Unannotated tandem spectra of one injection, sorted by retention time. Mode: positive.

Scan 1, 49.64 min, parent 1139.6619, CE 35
914.519 1
1010.610 4
1053.596 3
1081.516 100
1082.428 3
1111.664 3
1121.564 41

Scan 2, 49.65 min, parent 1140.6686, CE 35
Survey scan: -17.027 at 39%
1010.749 1
1011.556 4
1054.655 3
1081.503 13
1082.546 100
1083.434 3
1112.442 3
1122.055 10
1122.661 32

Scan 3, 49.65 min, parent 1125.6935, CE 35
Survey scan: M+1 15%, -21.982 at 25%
864.594 1
865.520 1
900.546 1
995.733 4
996.683 5
1038.913 2
1039.704 3
1063.781 1
1066.543 37
1067.569 100
1068.500 4
1096.836 2
1097.692 3
1106.577 7
1107.594 27

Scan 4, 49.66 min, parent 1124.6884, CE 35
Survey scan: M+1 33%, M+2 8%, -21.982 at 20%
864.412 2
899.570 2
949.465 1
994.745 2
995.586 8
1038.552 5
1062.633 3
1065.962 25
1066.595 100
1067.621 4
1096.550 5
1106.551 31
1107.760 1

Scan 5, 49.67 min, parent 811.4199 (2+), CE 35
666.174 14
666.870 5
680.177 51
681.003 15
722.734 10
723.401 8
727.974 4
736.761 100
737.369 24
738.016 8
788.494 20
793.701 10
794.430 4
802.188 5
995.517 3
1065.460 4
1066.469 7
1164.460 9
1165.491 18
1166.573 6
1221.532 3
1222.569 8

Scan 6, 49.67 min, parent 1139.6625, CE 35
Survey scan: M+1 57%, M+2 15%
914.629 1
1010.433 3
1053.645 3
1081.508 100
1082.698 5
1111.568 3
1121.574 38
1122.552 1

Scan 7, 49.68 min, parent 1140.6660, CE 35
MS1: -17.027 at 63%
914.541 1
915.602 1
1010.540 3
1011.632 4
1053.537 3
1054.563 3
1081.612 85
1082.567 100
1083.549 2
1111.542 2
1112.695 2
1121.574 28
1122.598 39
1123.641 1

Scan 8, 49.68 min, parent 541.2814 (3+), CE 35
456.303 1
491.427 14
497.740 3
498.362 1
509.679 7
525.695 6
582.818 2
626.220 1
680.030 4
736.568 100

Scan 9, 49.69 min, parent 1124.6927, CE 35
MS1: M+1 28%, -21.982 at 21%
863.487 1
864.588 2
899.493 2
994.653 1
995.588 9
1038.521 5
1062.671 2
1066.049 33
1066.661 100
1067.651 3
1096.608 4
1105.965 2
1106.618 30
1107.624 1

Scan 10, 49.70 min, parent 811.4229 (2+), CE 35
665.718 5
666.527 13
680.239 45
681.041 15
722.362 3
723.033 17
728.166 7
736.784 100
737.473 43
788.576 26
793.578 10
794.550 3
801.900 3
994.530 3
995.511 5
1065.448 3
1066.497 8
1164.492 7
1165.512 19
1166.584 6
1221.458 3
1222.569 8

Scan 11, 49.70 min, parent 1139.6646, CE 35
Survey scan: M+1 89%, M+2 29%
914.579 1
1010.459 3
1053.615 3
1081.545 100
1082.662 3
1111.573 3
1121.583 36

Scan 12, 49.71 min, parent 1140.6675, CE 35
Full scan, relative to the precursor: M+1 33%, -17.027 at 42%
1011.071 2
1011.777 3
1054.419 3
1078.608 1
1082.506 100
1083.656 2
1112.508 3
1122.551 38
1123.609 2

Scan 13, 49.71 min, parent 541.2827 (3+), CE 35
327.232 1
491.423 13
497.971 3
509.715 9
525.058 2
525.820 4
582.764 2
626.369 2
680.091 5
736.520 100
737.484 3

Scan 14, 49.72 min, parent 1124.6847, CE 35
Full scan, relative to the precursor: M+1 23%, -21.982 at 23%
863.439 1
864.538 2
899.612 1
994.559 2
995.587 7
1038.560 3
1065.581 24
1066.598 100
1067.717 3
1096.594 4
1105.788 7
1106.657 21

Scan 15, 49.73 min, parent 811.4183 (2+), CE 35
666.206 9
666.967 5
680.238 46
680.961 13
722.936 16
727.750 4
728.420 3
736.373 16
737.021 100
737.950 5
788.298 14
788.934 11
793.537 7
794.466 3
995.553 3
1065.431 2
1066.487 6
1164.475 9
1165.478 17
1166.560 5
1221.488 3
1222.556 8

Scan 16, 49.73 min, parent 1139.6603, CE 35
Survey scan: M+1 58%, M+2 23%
914.453 1
1010.480 3
1053.550 2
1081.566 100
1082.526 4
1111.589 3
1121.537 40
1122.521 2

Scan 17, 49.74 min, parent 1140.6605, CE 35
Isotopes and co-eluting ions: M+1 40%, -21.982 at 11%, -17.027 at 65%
915.486 1
1010.558 2
1011.568 4
1053.593 1
1054.580 3
1081.580 34
1082.584 100
1083.566 2
1111.635 1
1112.576 3
1121.580 12
1122.580 44
1123.532 1

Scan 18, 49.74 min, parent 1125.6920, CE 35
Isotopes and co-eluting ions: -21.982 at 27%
864.419 1
865.489 1
900.506 2
996.096 5
996.732 3
1039.677 4
1063.455 1
1066.557 23
1067.624 100
1068.612 4
1097.727 2
1107.487 31

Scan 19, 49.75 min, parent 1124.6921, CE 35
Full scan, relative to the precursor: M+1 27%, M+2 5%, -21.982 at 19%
864.590 3
899.520 2
949.366 2
995.005 4
995.640 6
1022.608 1
1038.537 6
1062.598 1
1066.063 25
1066.676 100
1067.750 4
1096.599 3
1105.974 2
1106.603 28

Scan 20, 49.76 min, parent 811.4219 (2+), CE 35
666.350 21
680.185 40
680.856 15
722.758 13
723.476 4
728.112 6
736.765 100
737.501 33
788.362 21
789.022 7
793.703 5
801.968 3
994.340 2
995.448 3
1065.417 5
1066.369 6
1164.644 10
1165.538 19
1166.533 7
1221.605 5
1222.557 10
1223.568 4

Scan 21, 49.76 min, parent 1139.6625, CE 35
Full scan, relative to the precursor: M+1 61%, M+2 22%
914.574 1
1010.517 4
1053.665 2
1081.575 100
1082.541 4
1111.588 2
1121.590 39
1122.604 2

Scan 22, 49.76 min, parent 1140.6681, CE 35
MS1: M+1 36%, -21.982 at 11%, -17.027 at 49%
1010.354 3
1011.539 5
1053.556 2
1054.587 2
1081.597 77
1082.575 100
1083.449 2
1111.624 2
1112.611 3
1121.629 26
1122.578 42

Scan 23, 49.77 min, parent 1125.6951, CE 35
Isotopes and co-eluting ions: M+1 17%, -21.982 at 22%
864.503 2
865.589 1
899.548 2
994.455 1
995.608 8
996.631 4
1038.678 3
1039.626 3
1062.659 1
1065.958 12
1066.669 100
1067.619 74
1068.539 1
1096.600 4
1097.596 3
1106.619 25
1107.626 22

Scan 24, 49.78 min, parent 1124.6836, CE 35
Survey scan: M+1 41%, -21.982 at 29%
864.460 1
994.855 2
995.627 6
1038.528 4
1062.735 2
1066.539 100
1067.655 4
1096.657 2
1105.971 2
1106.583 20

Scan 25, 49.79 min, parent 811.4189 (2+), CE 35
308.226 3
666.415 17
680.424 63
722.978 19
728.372 6
736.769 100
737.475 33
788.580 24
793.383 7
794.102 6
802.160 5
995.461 3
1065.395 4
1066.447 8
1067.474 2
1164.591 10
1165.504 20
1166.532 6
1221.472 3
1222.504 8
1223.528 3
1359.642 3

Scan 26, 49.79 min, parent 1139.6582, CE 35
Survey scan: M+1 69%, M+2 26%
914.462 1
1010.450 4
1053.580 3
1081.552 100
1082.608 3
1111.502 2
1121.558 40
1122.626 2

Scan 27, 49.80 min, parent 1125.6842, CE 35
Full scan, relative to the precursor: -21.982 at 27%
865.544 1
900.705 1
995.673 1
996.606 6
1038.928 2
1039.649 3
1063.799 2
1065.656 2
1066.719 25
1067.599 100
1068.528 3
1097.597 4
1107.123 7
1107.728 27

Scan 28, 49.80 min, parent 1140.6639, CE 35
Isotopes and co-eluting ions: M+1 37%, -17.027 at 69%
915.459 1
1010.504 2
1011.659 5
1053.673 2
1054.577 3
1081.548 55
1082.576 100
1083.520 3
1111.611 2
1112.671 3
1121.624 21
1122.606 44

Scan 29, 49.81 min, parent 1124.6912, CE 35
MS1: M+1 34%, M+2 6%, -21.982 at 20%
863.394 1
864.442 2
898.564 1
899.529 1
949.555 2
994.540 5
995.643 6
1037.743 1
1038.688 4
1062.664 1
1065.543 47
1066.572 100
1067.700 3
1095.573 2
1096.579 4
1105.660 11
1106.643 22

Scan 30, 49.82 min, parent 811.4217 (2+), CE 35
308.328 2
665.865 4
666.524 10
680.365 54
681.438 3
723.051 11
727.864 4
728.467 3
736.912 100
738.044 3
788.497 19
793.752 9
801.877 2
995.528 3
1065.528 4
1066.567 5
1164.682 8
1165.543 15
1166.557 5
1221.618 4
1222.571 6
1223.474 2

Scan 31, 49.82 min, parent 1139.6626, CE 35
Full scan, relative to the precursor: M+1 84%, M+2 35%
914.436 1
1010.580 5
1053.657 3
1081.526 100
1082.498 4
1111.668 3
1121.575 37
1122.583 1

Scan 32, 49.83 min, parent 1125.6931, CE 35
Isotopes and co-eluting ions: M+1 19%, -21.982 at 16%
864.469 2
865.373 2
899.667 1
900.663 1
950.635 1
995.587 2
996.649 7
1038.954 1
1039.700 4
1063.811 1
1065.608 2
1066.802 26
1067.639 100
1068.599 3
1097.762 3
1106.900 4
1107.675 25

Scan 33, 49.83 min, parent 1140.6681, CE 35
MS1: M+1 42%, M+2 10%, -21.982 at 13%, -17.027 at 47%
1010.408 2
1011.501 3
1054.589 3
1081.593 50
1082.543 100
1083.608 2
1111.687 1
1112.565 3
1121.756 23
1122.607 40

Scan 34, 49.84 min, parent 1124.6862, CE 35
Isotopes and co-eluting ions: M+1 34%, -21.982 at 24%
863.430 1
864.475 2
899.545 1
949.696 1
994.488 1
995.538 7
1038.584 4
1062.560 1
1065.779 18
1066.594 100
1067.637 3
1096.575 4
1105.905 3
1106.638 24
1107.737 1

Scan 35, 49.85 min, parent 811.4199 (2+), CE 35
456.082 2
666.233 10
667.098 5
671.866 2
680.392 67
681.335 3
723.064 15
727.732 3
728.626 4
736.832 100
737.531 29
788.515 27
793.634 12
802.037 4
995.529 5
1065.372 4
1066.518 7
1164.536 8
1165.573 15
1166.536 6
1222.521 10
1223.647 3

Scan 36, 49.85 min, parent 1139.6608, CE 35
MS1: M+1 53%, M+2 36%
879.523 1
914.527 1
1010.590 4
1053.544 3
1081.522 100
1082.557 4
1111.540 3
1121.603 40
1122.638 2

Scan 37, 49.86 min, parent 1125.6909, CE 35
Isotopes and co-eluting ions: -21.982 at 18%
864.569 2
899.496 1
949.708 1
994.798 1
995.669 6
996.650 5
1038.593 3
1039.620 3
1062.676 1
1063.756 1
1066.605 100
1067.601 61
1096.550 4
1097.641 3
1106.626 22
1107.592 18

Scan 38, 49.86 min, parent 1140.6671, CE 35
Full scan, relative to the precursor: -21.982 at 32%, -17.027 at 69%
914.512 1
915.524 1
1010.502 4
1011.575 4
1053.574 2
1054.528 3
1081.589 83
1082.573 100
1083.547 2
1111.815 2
1112.649 2
1121.592 30
1122.614 41

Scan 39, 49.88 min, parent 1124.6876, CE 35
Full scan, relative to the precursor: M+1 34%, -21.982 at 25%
864.651 2
899.611 1
949.636 1
994.544 1
995.592 7
1038.469 5
1062.586 2
1065.748 16
1066.629 100
1067.758 4
1096.555 3
1106.543 27
1107.574 1

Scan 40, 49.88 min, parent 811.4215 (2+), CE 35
666.448 11
679.915 12
680.572 39
722.961 6
723.659 4
727.800 3
728.575 4
736.963 100
737.913 8
788.509 14
793.346 3
794.040 7
802.271 3
994.437 2
995.463 3
1065.451 4
1066.513 6
1164.634 6
1165.575 14
1166.523 6
1221.441 3
1222.405 7

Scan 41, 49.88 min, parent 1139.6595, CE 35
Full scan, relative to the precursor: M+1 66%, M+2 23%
914.466 1
1010.471 4
1053.665 3
1081.548 100
1082.604 3
1111.599 2
1121.558 38
1122.499 1

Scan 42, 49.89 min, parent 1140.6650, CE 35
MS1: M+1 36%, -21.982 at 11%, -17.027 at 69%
914.450 2
915.570 1
1010.540 3
1011.578 4
1053.627 3
1054.750 2
1081.569 67
1082.561 100
1083.535 2
1111.785 2
1112.743 2
1121.634 28
1122.586 39

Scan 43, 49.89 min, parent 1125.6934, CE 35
864.546 2
865.458 2
899.481 1
900.465 1
995.607 7
996.577 6
1038.795 3
1039.678 3
1062.308 1
1063.535 1
1065.969 11
1066.758 100
1067.666 87
1068.662 2
1096.542 3
1097.489 4
1106.573 22
1107.605 24

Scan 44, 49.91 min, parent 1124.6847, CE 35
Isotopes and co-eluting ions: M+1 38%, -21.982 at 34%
863.586 1
864.503 3
899.643 1
949.607 2
994.567 2
995.564 8
1037.744 1
1038.579 4
1062.658 2
1066.093 52
1066.703 100
1067.692 4
1096.726 5
1106.535 39

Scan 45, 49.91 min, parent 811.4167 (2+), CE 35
665.865 5
666.494 15
680.335 68
722.840 16
723.453 4
727.773 5
728.452 5
736.450 47
737.132 100
787.835 5
788.540 23
793.340 9
794.155 6
994.411 3
995.457 4
1065.398 6
1066.521 7
1164.528 14
1165.512 20
1166.486 6
1221.485 5
1222.585 10

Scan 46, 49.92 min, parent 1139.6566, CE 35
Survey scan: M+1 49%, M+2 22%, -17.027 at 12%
914.426 1
1010.536 3
1053.527 2
1081.561 100
1082.605 3
1111.633 3
1121.569 38
1122.604 2

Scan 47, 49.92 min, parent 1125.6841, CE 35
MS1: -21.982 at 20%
864.457 2
865.531 1
899.478 2
949.581 1
994.914 2
995.597 6
996.580 6
1038.698 3
1039.675 3
1062.637 1
1066.069 20
1066.768 100
1067.652 67
1068.725 1
1096.628 3
1097.658 4
1106.601 24
1107.634 22

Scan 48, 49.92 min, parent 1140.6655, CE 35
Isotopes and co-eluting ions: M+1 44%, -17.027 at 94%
915.597 1
1010.471 2
1011.464 4
1054.464 3
1081.569 42
1082.563 100
1083.666 3
1112.727 4
1121.725 17
1122.571 41

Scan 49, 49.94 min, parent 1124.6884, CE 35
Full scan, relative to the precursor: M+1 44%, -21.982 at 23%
864.557 2
899.592 1
949.605 1
994.615 2
995.596 7
1037.772 1
1038.642 4
1062.772 1
1065.814 25
1066.651 100
1067.630 3
1096.657 4
1106.500 29

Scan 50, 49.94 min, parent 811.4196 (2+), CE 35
665.638 4
666.274 8
666.906 4
680.395 58
681.438 3
723.021 15
727.785 4
728.524 4
736.772 100
737.509 35
788.525 25
793.253 5
794.039 9
802.076 4
995.520 3
1065.486 4
1066.376 6
1164.437 6
1165.414 18
1166.523 6
1221.533 4
1222.568 9

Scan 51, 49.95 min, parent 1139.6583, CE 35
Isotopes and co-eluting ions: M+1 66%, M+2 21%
914.532 2
1010.519 4
1053.551 3
1081.568 100
1082.539 2
1111.552 3
1121.572 40

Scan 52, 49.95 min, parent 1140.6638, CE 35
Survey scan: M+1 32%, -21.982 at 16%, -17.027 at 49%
1010.529 2
1011.600 5
1053.790 2
1054.710 4
1081.545 50
1082.579 100
1083.706 2
1111.604 1
1112.552 3
1121.624 18
1122.584 40

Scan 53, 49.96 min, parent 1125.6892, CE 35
864.543 3
865.682 1
882.684 1
899.521 2
950.623 2
994.523 1
995.581 8
996.596 8
1038.525 4
1039.634 4
1062.628 1
1063.578 1
1065.953 18
1066.656 95
1067.636 100
1068.347 2
1096.586 4
1097.686 4
1106.657 26
1107.651 28

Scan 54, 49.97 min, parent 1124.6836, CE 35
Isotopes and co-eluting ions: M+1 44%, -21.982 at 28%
864.520 2
899.510 1
994.717 2
995.571 6
1038.703 4
1062.659 1
1065.772 17
1066.601 100
1067.609 4
1096.578 4
1105.905 3
1106.620 23

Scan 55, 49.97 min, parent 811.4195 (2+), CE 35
666.192 12
666.885 4
680.379 66
681.394 5
722.968 13
727.806 3
728.523 6
736.805 100
737.466 33
788.589 22
793.560 11
794.494 2
802.009 6
995.428 4
1065.619 4
1066.529 7
1164.649 8
1165.584 15
1166.557 5
1221.716 3
1222.647 7
1223.756 4

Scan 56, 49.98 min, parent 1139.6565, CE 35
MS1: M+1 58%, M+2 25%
914.500 1
1010.488 4
1053.569 2
1081.551 100
1082.554 4
1111.607 2
1121.620 40
1122.677 1

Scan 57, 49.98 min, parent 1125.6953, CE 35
863.618 1
864.555 2
865.590 2
899.533 2
900.551 1
949.568 1
950.635 1
994.774 2
995.576 7
996.552 6
1038.542 4
1039.601 4
1062.655 1
1063.622 1
1065.893 11
1066.617 100
1067.590 97
1068.578 1
1096.658 5
1097.671 4
1106.563 26
1107.621 26

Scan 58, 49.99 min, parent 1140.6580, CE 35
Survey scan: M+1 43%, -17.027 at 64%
914.581 2
1010.506 4
1011.510 4
1053.532 2
1054.645 3
1081.537 94
1082.546 100
1083.458 1
1111.586 4
1112.656 3
1121.627 37
1122.572 40
1123.507 1

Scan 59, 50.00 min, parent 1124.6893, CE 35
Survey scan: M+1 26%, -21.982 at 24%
864.550 2
899.644 2
949.580 1
994.548 2
995.566 7
1038.587 3
1062.705 2
1065.723 24
1066.599 100
1067.566 4
1096.573 3
1105.828 5
1106.670 26

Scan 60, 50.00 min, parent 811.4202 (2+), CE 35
308.256 2
538.359 2
666.405 11
671.396 2
680.253 45
681.049 14
722.856 8
723.459 4
727.751 2
736.969 100
788.485 18
793.647 8
802.020 4
995.481 3
1065.425 3
1066.464 7
1067.488 2
1164.575 5
1165.519 18
1166.591 5
1222.475 6
1223.517 2

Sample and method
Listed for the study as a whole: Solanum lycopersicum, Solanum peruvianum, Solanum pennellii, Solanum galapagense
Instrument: LTQ-FT (Thermo Fisher Scientific)
Run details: cultivar: LA0372; organism: Solanum peruvianum; tissue: fruit
Study: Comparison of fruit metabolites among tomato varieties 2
